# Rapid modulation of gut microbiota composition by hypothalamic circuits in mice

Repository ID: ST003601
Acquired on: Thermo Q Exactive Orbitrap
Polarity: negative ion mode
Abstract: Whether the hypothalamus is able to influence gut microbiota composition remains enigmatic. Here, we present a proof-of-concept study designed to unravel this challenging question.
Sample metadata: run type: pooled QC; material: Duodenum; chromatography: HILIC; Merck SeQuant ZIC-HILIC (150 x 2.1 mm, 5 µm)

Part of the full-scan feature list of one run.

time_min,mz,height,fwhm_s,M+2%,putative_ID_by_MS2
7.80,175.026,2.5e8,16,1,C6H7O6-
7.80,91.004,1.5e8,29,-,
7.80,351.057,2.5e7,10,-,C12H15O12-
7.80,238.021,1.2e7,16,2,
7.80,480.309,8.9e6,13,-,
7.80,211.002,3.8e6,16,34,
7.80,478.294,1.8e6,13,-,LPE 18:1; C23H46NO7P [M-H]-
7.80,115.005,1.8e6,16,-,
7.80,289.018,1.1e6,16,-,
7.80,656.343,1.1e6,16,-,
7.85,452.278,5.3e6,13,-,
7.85,309.046,1.1e6,16,-,
7.85,175.032,1.0e6,13,-,
7.85,266.088,5.8e5,13,-,
7.91,245.984,7.8e5,36,-,
7.91,68.996,6.0e5,16,-,
7.96,61.988,6.0e6,39,-,
7.96,187.862,4.9e6,10,-,
7.96,164.837,1.6e6,16,-,
7.96,288.619,1.3e6,10,-,
7.96,215.033,1.2e6,10,-,
7.96,231.932,1.0e6,52,-,
7.96,214.881,7.9e5,16,-,
7.96,80.975,7.8e5,159,-,
7.96,195.812,7.7e5,19,-,
8.07,124.993,1.2e7,13,-,
8.07,80.966,6.9e6,10,-,
8.07,854.594,1.0e6,10,-,
8.13,826.562,2.2e6,20,-,
8.13,382.101,7.3e5,14,-,C14H16N5O8-
8.24,300.193,1.4e6,13,-,
8.24,830.593,1.4e6,20,-,PC 36:2; C44H84NO8P [M+HCOO]-
8.30,802.563,4.4e6,13,16,PC 34:2; C42H80NO8P [M+HCOO]-
8.30,225.062,7.6e5,32,-,
8.30,179.057,7.3e5,20,-,
8.35,133.016,6.4e6,13,-,
8.35,164.073,1.7e6,13,-,
8.35,215.033,9.9e5,13,-,
8.35,344.219,6.9e5,9,-,
8.40,91.001,9.8e5,23,-,
8.40,231.932,6.8e5,9,-,
8.40,68.996,5.8e5,22,-,
8.45,128.037,2.3e6,52,-,
8.51,194.104,2.6e7,12,1,
8.51,184.075,6.6e5,16,31,
8.56,130.089,2.4e6,9,-,
8.56,299.098,1.1e6,9,-,
8.56,266.088,8.7e5,13,-,
8.61,105.020,1.3e6,38,-,
8.61,126.937,1.3e6,22,-,
8.61,132.869,7.0e5,9,-,
8.61,286.177,6.4e5,16,-,
8.61,140.987,6.4e5,22,-,
8.66,61.988,6.6e6,16,-,
8.66,231.932,1.8e6,23,-,
8.66,283.078,1.5e6,13,-,
8.66,364.188,8.0e5,13,-,
8.66,254.015,6.1e5,10,-,
8.72,128.037,2.5e6,13,-,
8.72,164.837,2.3e6,10,-,
8.72,201.125,2.1e6,16,-,
8.72,187.862,1.2e6,13,-,
8.72,189.859,6.2e5,13,-,
8.77,167.022,5.1e7,10,-,
8.77,747.567,4.3e6,13,12,
8.77,230.017,2.4e6,13,-,
8.77,330.204,6.3e5,13,-,
8.77,437.217,5.9e5,16,27,
8.82,175.026,3.3e6,23,1,C6H7O6-
8.82,202.998,2.9e6,10,-,
8.82,737.539,1.6e6,13,31,
8.82,226.997,1.5e6,23,-,
8.82,204.995,9.6e5,10,-,
8.88,217.049,1.8e7,13,31,
8.88,80.975,1.6e7,10,-,
8.88,82.972,1.2e7,20,-,
8.88,235.109,2.0e6,10,-,
8.88,357.089,1.3e6,13,-,
8.88,221.903,7.8e5,16,-,
8.88,181.073,7.4e5,10,-,
8.88,130.958,6.9e5,13,-,
8.93,256.059,1.2e7,10,30,
8.93,61.988,1.8e6,23,-,
8.99,594.241,4.1e6,10,-,
8.99,554.303,1.4e6,13,-,
8.99,297.615,8.0e5,10,-,
8.99,564.331,6.6e5,13,-,
9.04,296.617,1.3e7,10,-,
9.04,558.334,3.4e6,13,-,
9.04,568.363,1.3e6,10,-,LPC 18:0; C26H54NO7P [M+HCOO]-
9.04,556.319,7.7e5,13,-,
9.10,80.975,4.6e7,20,40,
9.10,530.301,1.3e7,13,31,
9.10,540.330,4.3e6,13,-,LPC 16:0; C24H50NO7P [M+HCOO]-
9.10,70.946,3.3e6,20,-,
9.10,218.966,2.5e6,30,32,
9.10,72.943,2.3e6,16,-,
9.10,140.977,2.0e6,20,-,
9.10,87.973,1.7e6,20,-,
9.10,193.980,1.2e6,20,-,
9.10,89.970,1.2e6,20,-,
9.10,231.135,1.1e6,13,-,
9.15,217.049,8.8e6,10,32,
9.15,208.935,3.8e6,13,-,
9.15,210.932,1.6e6,13,-,
9.15,148.045,1.2e6,10,-,
9.21,130.958,8.8e5,13,-,
9.21,265.119,6.6e5,13,-,
9.26,215.034,8.8e7,16,32,
9.26,160.843,4.9e7,29,-,
9.26,162.840,4.8e7,26,33,
9.26,158.848,3.1e6,29,-,
9.26,166.834,1.5e6,29,-,
9.26,117.021,1.3e6,52,-,
9.26,161.844,1.3e6,29,83,
9.26,132.869,1.1e6,49,-,
9.32,225.062,1.6e7,13,1,
9.32,179.057,9.7e6,13,1,
9.32,89.025,5.3e6,49,-,
9.32,161.047,1.0e6,13,-,
9.32,119.036,8.0e5,13,-,
9.32,192.993,7.4e5,13,-,
9.32,113.026,5.8e5,13,-,
9.37,91.004,1.8e8,71,-,
9.37,61.988,6.0e6,29,-,
9.37,128.037,2.8e6,20,-,
9.37,259.130,1.1e6,16,-,
9.37,316.188,7.5e5,13,-,
9.37,193.816,6.0e5,33,-,
9.43,197.809,1.3e7,26,45,
9.43,195.812,1.0e7,26,-,
9.43,255.822,9.3e6,20,-,
9.43,257.819,8.7e6,20,-,
9.43,245.043,3.5e6,13,34,
9.43,259.816,2.8e6,20,-,
9.43,165.035,1.5e6,10,-,
9.43,201.803,1.2e6,26,-,
9.43,221.903,9.8e5,42,-,
9.43,256.822,6.2e5,23,-,
9.43,219.846,6.2e5,20,-,
9.48,187.862,8.2e6,23,-,
9.48,189.859,5.1e6,23,-,
9.48,187.110,1.7e6,13,-,
9.48,373.210,9.9e5,13,-,
9.48,221.094,9.2e5,13,-,
9.48,191.856,7.8e5,23,-,
9.48,289.069,6.8e5,20,-,
9.48,130.959,5.9e5,29,-,
9.53,134.866,6.1e5,116,-,
9.53,86.000,6.0e5,74,-,
9.59,210.932,1.1e6,16,-,
9.64,208.935,2.6e6,16,-,
9.64,235.954,8.5e5,13,-,
9.70,305.018,1.0e6,13,-,
9.70,343.199,9.1e5,13,-,
9.70,379.176,7.0e5,13,-,
9.75,217.120,2.2e6,16,-,
9.75,251.104,1.0e6,10,-,
9.75,258.146,7.7e5,13,-,
9.75,214.881,6.7e5,13,-,
9.81,61.988,9.7e6,71,-,
9.86,215.034,3.3e7,13,31,
9.86,225.062,2.7e7,13,2,
9.86,179.057,1.6e7,13,1,
9.86,242.052,9.0e6,13,2,
9.86,124.009,2.4e6,13,-,
9.86,161.047,1.6e6,16,-,
9.86,119.036,1.2e6,13,-,
9.86,113.026,1.0e6,13,-,
9.86,143.036,9.6e5,16,-,
9.86,71.014,7.7e5,19,-,
9.86,101.025,7.6e5,16,-,
9.91,180.068,5.4e6,13,-,
9.91,128.037,3.0e6,29,-,
9.91,322.141,7.3e5,10,-,
9.91,115.005,6.4e5,68,-,
10.02,140.987,1.2e6,65,-,
10.07,133.016,2.2e7,58,1,
10.07,162.078,6.3e6,13,9,
10.07,160.843,4.6e6,25,-,
10.07,162.840,4.3e6,25,-,
10.07,245.984,2.1e6,41,-,
10.07,164.837,1.2e6,25,-,
10.07,251.104,7.4e5,13,-,
10.07,152.050,7.0e5,13,-,
10.07,130.089,6.8e5,38,-,
10.07,174.042,6.7e5,16,-,
10.18,91.001,1.5e6,29,-,
10.18,187.943,1.4e6,61,-,
10.18,229.938,6.5e5,67,15,
10.23,91.004,1.9e8,45,-,
10.23,231.932,1.4e7,64,-,
10.23,182.998,2.4e6,13,-,
10.23,232.931,1.4e6,54,-,
10.28,187.862,3.3e6,25,-,
10.28,128.037,3.1e6,22,-,
10.28,91.002,1.4e6,51,-,
10.28,152.997,1.4e6,13,-,
10.28,248.922,9.0e5,35,-,
10.28,337.044,8.3e5,13,-,
